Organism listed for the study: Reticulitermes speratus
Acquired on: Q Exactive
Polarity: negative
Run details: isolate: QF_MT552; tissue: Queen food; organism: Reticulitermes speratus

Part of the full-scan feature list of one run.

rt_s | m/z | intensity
1001 | 331.140 | 1.6e4
1001 | 342.118 | 1.6e4
1001 | 387.203 | 1.6e4
1001 | 242.176 | 1.3e4
1001 | 315.850 | 1.2e4
1004 | 229.874 | 4.1e4
1004 | 221.024 | 3.6e4
1004 | 320.864 | 2.2e4
1004 | 326.847 | 2.0e4
1004 | 283.913 | 1.2e4
1005 | 351.868 | 7.1e4
1005 | 340.860 | 7.1e4
1005 | 335.862 | 6.5e4
1005 | 342.855 | 6.3e4
1005 | 336.859 | 4.1e4
1005 | 314.851 | 1.8e4
1005 | 245.983 | 1.3e4
1008 | 382.875 | 1.8e4
1010 | 407.862 | 2.4e4
1010 | 249.971 | 2.3e4
1010 | 312.913 | 1.9e4
1010 | 387.834 | 1.7e4
1010 | 382.000 | 1.7e4
1010 | 335.925 | 1.7e4
1010 | 317.848 | 1.6e4
1010 | 333.156 | 1.4e4
1012 | 298.247 | 1.5e4
1012 | 254.976 | 1.2e4
1012 | 378.982 | 1.2e4
1014 | 259.119 | 1.2e4
1014 | 283.929 | 1.1e4
1017 | 272.959 | 1.8e4
1017 | 423.837 | 1.7e4
1017 | 313.165 | 1.6e4
1017 | 285.244 | 1.3e4
1019 | 354.836 | 1.2e4
1021 | 248.922 | 2.9e4
1021 | 378.779 | 1.9e4
1021 | 376.891 | 1.6e4
1021 | 257.140 | 1.4e4
1021 | 352.837 | 1.4e4
1024 | 335.862 | 9.9e4
1024 | 370.003 | 9.7e4
1024 | 497.789 | 9.1e4
1024 | 338.874 | 6.2e4
1024 | 305.861 | 5.0e4
1024 | 455.787 | 4.6e4
1024 | 274.859 | 4.4e4
1024 | 505.802 | 3.5e4
1024 | 346.864 | 3.5e4
1024 | 324.846 | 3.0e4
1024 | 342.825 | 2.9e4
1024 | 262.858 | 2.8e4
1024 | 290.854 | 2.7e4
1024 | 364.911 | 2.7e4
1024 | 486.789 | 2.6e4
1024 | 321.872 | 2.3e4
1024 | 297.827 | 2.0e4
1024 | 246.864 | 1.9e4
1024 | 278.853 | 1.6e4
1024 | 493.820 | 1.6e4
1024 | 339.858 | 1.3e4
1024 | 334.880 | 1.2e4
1026 | 262.912 | 1.6e4
1026 | 302.899 | 1.3e4
1028 | 310.858 | 1.3e4
1028 | 298.914 | 1.2e4
1028 | 475.987 | 1.1e4
1030 | 434.165 | 1.6e4
1030 | 385.834 | 1.6e4
1030 | 359.871 | 1.2e4
1032 | 336.880 | 1.4e4
1032 | 357.156 | 1.2e4
1032 | 477.235 | 1.2e4
1034 | 299.223 | 2.4e4
1034 | 309.921 | 1.2e4
1036 | 419.193 | 1.6e4
1036 | 251.148 | 1.3e4
1036 | 391.161 | 1.2e4
1038 | 473.271 | 4.7e4
1038 | 519.214 | 3.0e4
1038 | 421.842 | 2.0e4
1038 | 325.862 | 1.5e4
1038 | 339.877 | 1.5e4
1038 | 305.927 | 1.4e4
1038 | 405.864 | 1.3e4
1038 | 279.857 | 1.2e4
1038 | 242.976 | 1.1e4
1040 | 548.230 | 6.2e4
1040 | 466.303 | 5.4e4
1040 | 492.196 | 1.7e4
1040 | 240.902 | 1.3e4
1042 | 379.866 | 1.4e4
1042 | 329.124 | 1.2e4
1044 | 342.008 | 3.4e4
1044 | 539.788 | 2.3e4
1044 | 467.375 | 2.1e4
1044 | 317.161 | 1.9e4
1044 | 478.817 | 1.7e4
1044 | 277.877 | 1.6e4
1044 | 313.968 | 1.5e4
1044 | 237.924 | 1.5e4
1044 | 288.989 | 1.3e4
1046 | 241.946 | 1.9e4
1046 | 343.894 | 1.5e4
1046 | 342.052 | 1.4e4
1048 | 353.896 | 1.9e4
1048 | 440.925 | 1.4e4
1050 | 259.119 | 1.4e4
1054 | 353.883 | 1.5e4
1054 | 373.151 | 1.3e4
1054 | 315.109 | 1.3e4
1054 | 337.889 | 1.3e4
1054 | 265.851 | 1.2e4
1054 | 480.991 | 1.2e4
1054 | 361.011 | 1.2e4
1054 | 258.959 | 1.1e4
1056 | 321.913 | 1.1e4
1058 | 581.142 | 3.0e4
1058 | 239.059 | 1.9e4
1058 | 232.988 | 1.1e4
1059 | 254.939 | 1.2e4
1061 | 313.239 | 1.6e4
1061 | 591.121 | 1.5e4
1061 | 434.166 | 1.5e4
1064 | 513.227 | 4.1e4
1064 | 367.244 | 2.9e4
1064 | 382.341 | 1.5e4
1064 | 283.192 | 1.4e4
1064 | 323.873 | 1.3e4
1064 | 226.966 | 1.2e4
1066 | 365.247 | 6.9e4
1066 | 604.151 | 6.8e4
1066 | 620.124 | 5.9e4
1066 | 622.124 | 5.7e4
1066 | 470.198 | 4.7e4
1066 | 258.916 | 3.4e4
1066 | 495.222 | 2.9e4
1066 | 455.375 | 1.6e4
1066 | 513.206 | 1.3e4
1066 | 290.934 | 1.2e4
1066 | 387.166 | 1.1e4
1068 | 558.155 | 6.2e4
1068 | 588.173 | 5.3e4
1068 | 524.176 | 2.1e4
1068 | 481.154 | 2.0e4
1068 | 255.087 | 1.4e4
1068 | 274.859 | 1.3e4
1068 | 431.997 | 1.2e4
1068 | 439.380 | 1.1e4
1070 | 466.161 | 6.9e4
1070 | 433.162 | 5.4e4
1070 | 454.136 | 3.4e4
1070 | 496.158 | 2.4e4
1070 | 559.172 | 2.2e4
1070 | 532.152 | 1.9e4
1070 | 265.148 | 1.3e4
1070 | 313.129 | 1.2e4
1070 | 285.098 | 1.1e4
1074 | 341.049 | 7.9e4
1074 | 353.896 | 1.5e4
1074 | 351.905 | 1.5e4
1074 | 366.887 | 1.3e4
1076 | 225.897 | 3.8e4
1076 | 239.949 | 3.3e4
1076 | 256.893 | 2.6e4
1076 | 436.816 | 2.4e4
1076 | 391.888 | 2.0e4
1076 | 305.861 | 1.9e4
1076 | 461.240 | 1.6e4
1076 | 343.894 | 1.6e4
1076 | 249.150 | 1.5e4
1076 | 308.906 | 1.5e4
1076 | 417.213 | 1.4e4
1076 | 326.847 | 1.4e4
1076 | 230.956 | 1.4e4
1076 | 261.851 | 1.3e4
1076 | 405.864 | 1.3e4
1078 | 307.856 | 9.0e4
1078 | 309.857 | 8.3e4
1078 | 349.905 | 2.0e4
1078 | 376.892 | 1.3e4
1080 | 356.831 | 7.3e4
1080 | 274.859 | 5.7e4
1080 | 363.876 | 5.4e4
1080 | 252.916 | 5.4e4
1080 | 479.803 | 4.7e4
1080 | 323.997 | 4.6e4
1080 | 416.847 | 4.5e4
1080 | 379.864 | 3.8e4
1080 | 346.864 | 3.4e4
1080 | 351.868 | 3.1e4
1080 | 246.864 | 2.9e4
1080 | 338.875 | 2.8e4
1080 | 360.882 | 2.6e4
1080 | 478.818 | 2.5e4
1080 | 369.844 | 2.2e4
1080 | 262.858 | 2.1e4
1080 | 335.862 | 1.9e4
1080 | 359.974 | 1.8e4
